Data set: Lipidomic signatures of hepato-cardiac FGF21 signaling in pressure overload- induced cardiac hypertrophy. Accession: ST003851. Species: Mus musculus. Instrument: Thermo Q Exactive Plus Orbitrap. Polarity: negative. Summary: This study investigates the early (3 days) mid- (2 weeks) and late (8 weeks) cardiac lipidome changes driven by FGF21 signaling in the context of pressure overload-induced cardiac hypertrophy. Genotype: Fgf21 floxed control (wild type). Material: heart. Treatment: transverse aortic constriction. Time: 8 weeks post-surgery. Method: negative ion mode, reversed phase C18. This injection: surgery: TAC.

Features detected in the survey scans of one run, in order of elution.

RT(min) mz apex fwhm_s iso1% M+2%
18.95 491.0178 7.7e4 5 - -
18.95 523.0237 7.0e4 11 - -
18.95 449.0071 6.6e4 25 - -
18.95 245.0043 6.5e4 41 - -
18.95 675.0478 6.1e4 13 - -
18.95 345.0384 6.0e4 8 - -
18.96 212.1034 1.3e5 62 - -
18.96 192.9885 1.1e5 158 - -
18.96 495.0290 9.9e4 14 - -
18.96 427.0416 9.2e4 9 - -
18.96 337.0299 9.0e4 66 - -
18.96 224.9985 8.7e4 13 - -
18.96 527.0351 8.3e4 23 - -
18.96 334.9980 7.9e4 11 - -
18.96 301.0120 7.6e4 14 - -
18.96 509.0443 7.5e4 110 - -
18.96 591.0476 7.3e4 14 - -
18.96 223.0195 7.1e4 13 - -
18.96 573.0571 6.5e4 25 - -
18.96 397.0311 6.5e4 16 - -
18.96 673.0518 6.4e4 17 - -
18.96 300.1569 6.4e4 10 - -
18.96 641.0450 6.3e4 30 - -
18.96 153.0657 6.0e4 28 - -
18.97 399.0106 1.1e5 8 - -
18.97 395.0354 8.7e4 7 - -
18.97 559.0415 8.0e4 42 - -
18.97 239.1036 6.6e4 13 - -
18.97 183.1130 6.5e4 10 - -
18.97 271.0213 6.5e4 23 - -
18.98 187.9409 3.8e5 5 - -
18.98 267.0101 2.0e5 5 - -
18.98 286.1413 1.9e5 6 - -
18.98 349.0137 1.7e5 7 - -
18.98 299.0164 1.6e5 5 - -
18.98 235.0033 1.5e5 4 - -
18.98 186.9979 1.5e5 15 - -
18.98 285.0007 1.5e5 5 - -
18.98 381.0202 1.4e5 8 - -
18.98 317.0072 1.4e5 6 - -
18.98 251.1402 1.4e5 16 - -
18.98 331.0231 1.3e5 6 - -
18.98 363.0296 1.3e5 6 - -
18.98 272.1257 1.3e5 8 - -
18.98 413.0264 1.3e5 11 - -
18.98 252.9941 1.2e5 4 - -
18.98 220.9875 1.2e5 3 - -
18.98 229.1191 1.2e5 10 - -
18.98 194.9879 1.1e5 7 - -
18.98 176.9972 1.0e5 10 - -
18.98 445.0323 9.7e4 10 - -
18.98 225.0877 9.4e4 10 - -
18.98 216.0872 9.1e4 8 - -
18.98 209.0037 8.8e4 23 - -
18.98 463.0229 8.0e4 23 - -
18.98 513.0191 7.9e4 24 - -
18.98 281.0258 7.9e4 6 - -
18.98 477.0382 7.8e4 35 - -
18.98 180.9908 7.7e4 12 - -
18.98 393.0201 7.4e4 10 - -
18.98 164.9958 6.8e4 16 - -
18.98 174.9978 6.6e4 10 - -
18.98 289.0119 6.6e4 24 - -
18.98 377.0451 6.5e4 5 - -
18.98 377.0086 6.5e4 4 - -
18.98 517.0312 6.3e4 54 - -
18.98 313.0322 6.2e4 4 - -
18.98 425.0262 6.0e4 8 - -
18.98 168.0655 5.9e4 13 - -
18.99 184.0970 2.6e5 8 - -
18.99 158.9107 2.0e5 4 - -
18.99 258.1098 1.9e5 6 - -
18.99 160.9103 1.7e5 3 - -
18.99 200.1033 1.6e5 10 - -
18.99 190.0865 1.5e5 9 - -
18.99 188.0920 1.4e5 10 - -
18.99 188.9807 1.4e5 3 - -
18.99 241.1193 1.3e5 8 - -
18.99 223.1084 1.2e5 14 - -
18.99 202.9966 1.2e5 3 - -
18.99 221.0242 1.0e5 7 - -
18.99 367.0044 1.0e5 9 - -
18.99 212.9975 9.8e4 12 - -
18.99 249.9783 9.1e4 5 - -
18.99 154.9914 8.7e4 39 - -
18.99 230.1031 8.3e4 52 - -
18.99 404.1056 8.1e4 3 - -
18.99 173.0445 7.9e4 10 - -
18.99 249.0192 7.9e4 6 - -
18.99 237.0913 7.8e4 3 - -
18.99 171.0065 7.7e4 14 - -
18.99 170.0812 7.5e4 6 - -
18.99 230.9882 7.5e4 3 - -
18.99 215.1032 7.4e4 23 - -
18.99 195.0066 7.4e4 9 - -
18.99 623.0543 7.0e4 112 - -
18.99 228.1350 6.7e4 15 - -
18.99 239.0145 6.6e4 14 - -
18.99 207.0081 6.3e4 8 - -
18.99 242.9884 6.2e4 10 - -
19.00 174.0762 2.1e5 10 - -
19.00 281.1624 1.9e5 7 - -
19.00 206.9720 1.7e5 5 - -
19.00 167.8765 1.7e5 3 - -
19.00 247.1088 1.5e5 20 - -
19.00 206.1292 1.1e5 10 - -
19.00 295.1781 1.1e5 6 - -
19.00 201.0873 1.0e5 10 - -
19.00 255.1352 9.5e4 10 - -
19.00 227.1034 8.2e4 11 - -
19.00 231.0871 8.1e4 8 - -
19.00 257.0053 7.8e4 189 - -
19.00 226.1193 7.7e4 11 - -
19.00 202.1078 7.6e4 6 - -
19.00 152.9957 7.5e4 50 - -
19.00 341.1097 7.1e4 4 - -
19.00 242.1146 7.0e4 9 - -
19.00 214.1192 7.0e4 9 - -
19.00 240.0989 6.7e4 8 - -
19.00 183.0766 6.4e4 13 - -
19.02 199.1081 1.9e5 7 - -
19.02 265.1198 1.3e5 9 - -
19.02 280.1671 1.2e5 7 - -
19.02 169.0972 1.1e5 9 - -
19.02 238.1196 9.4e4 8 - -
19.02 211.1082 8.8e4 9 - -
19.02 165.0659 8.6e4 10 - -
19.02 220.1087 8.1e4 9 - -
19.02 210.1242 7.2e4 15 - -
19.02 296.1257 6.9e4 8 - -
19.02 258.1463 6.8e4 6 - -
19.02 240.1353 6.6e4 8 - -
19.02 172.0605 6.3e4 10 - -
19.02 243.1350 6.3e4 9 - -
19.03 213.1239 1.5e5 8 - -
19.03 227.1398 1.4e5 8 - -
19.03 182.0926 1.1e5 8 - -
19.03 395.2462 9.3e4 6 - -
19.03 233.1293 7.9e4 11 - -
19.03 237.1243 7.7e4 10 - -
19.03 246.1248 7.5e4 10 - -
19.03 250.1199 6.3e4 7 - -
19.03 276.1358 6.3e4 6 - -
19.04 235.1086 1.5e5 32 - -
19.04 267.1355 1.3e5 9 - -
19.04 209.0925 1.3e5 12 - -
19.04 248.9606 1.2e5 5 - -
19.04 249.1245 1.0e5 10 - -
19.04 207.1132 8.7e4 15 - -
19.04 234.1246 8.5e4 8 - -
19.04 224.1037 8.4e4 9 - -
19.04 185.0923 8.3e4 6 - -
19.04 264.1357 8.0e4 10 - -
19.04 269.1511 7.4e4 10 - -
19.04 166.0499 7.3e4 20 - -
19.04 306.1829 7.1e4 5 - -
19.04 316.9485 7.1e4 4 - -
19.04 197.0924 6.5e4 11 - -
19.04 205.0975 6.3e4 60 - -
19.04 230.1144 6.1e4 7 - -
19.05 158.8919 2.5e5 11 - -
19.05 184.1082 6.7e4 11 - -
19.05 221.0927 5.9e4 9 - -
19.06 368.9998 8.9e4 96 - -
19.11 236.9300 2.8e5 13 - -
19.11 230.9313 1.5e5 17 - -
19.11 238.9321 1.2e5 19 - -
19.13 233.9304 2.1e5 13 - -
19.13 234.9292 1.9e5 16 - -
19.13 235.9305 1.0e5 20 - -
19.13 232.9295 9.1e4 17 - -
19.13 160.9727 8.2e4 19 - -
19.14 189.8880 3.9e5 6 - -
19.14 216.8790 2.8e5 6 - -
19.14 156.9799 1.4e5 20 - -
19.14 397.8895 9.2e4 10 - -
19.14 159.9776 7.9e4 22 - -
19.15 159.9745 2.9e5 14 - -
19.15 157.8841 2.4e5 7 - -
19.15 177.8879 9.5e4 35 - -
19.15 261.9143 5.9e4 13 - -
19.16 160.8851 3.1e5 12 - -
19.17 219.8781 3.5e5 10 - -
19.17 546.1223 5.9e4 9 - -
19.18 218.8772 2.4e5 31 - -
19.18 221.8782 2.3e5 26 - -
19.18 243.9529 2.0e5 31 - -
19.20 186.8870 4.2e5 15 - -
19.22 340.9407 1.5e5 16 26 -
19.22 356.9148 9.1e4 11 - -
19.22 381.9448 6.6e4 15 - -
19.23 312.8867 8.1e4 15 - -
19.24 157.8841 2.5e5 39 - -
19.24 221.9858 6.0e4 24 - -
19.26 222.8403 1.0e5 25 - -
19.26 178.8577 6.8e4 11 - -
19.31 219.8780 3.6e5 11 - -
19.31 183.8551 8.9e4 21 - -
19.31 176.9122 7.5e4 16 - -
19.31 185.9102 6.9e4 27 - -
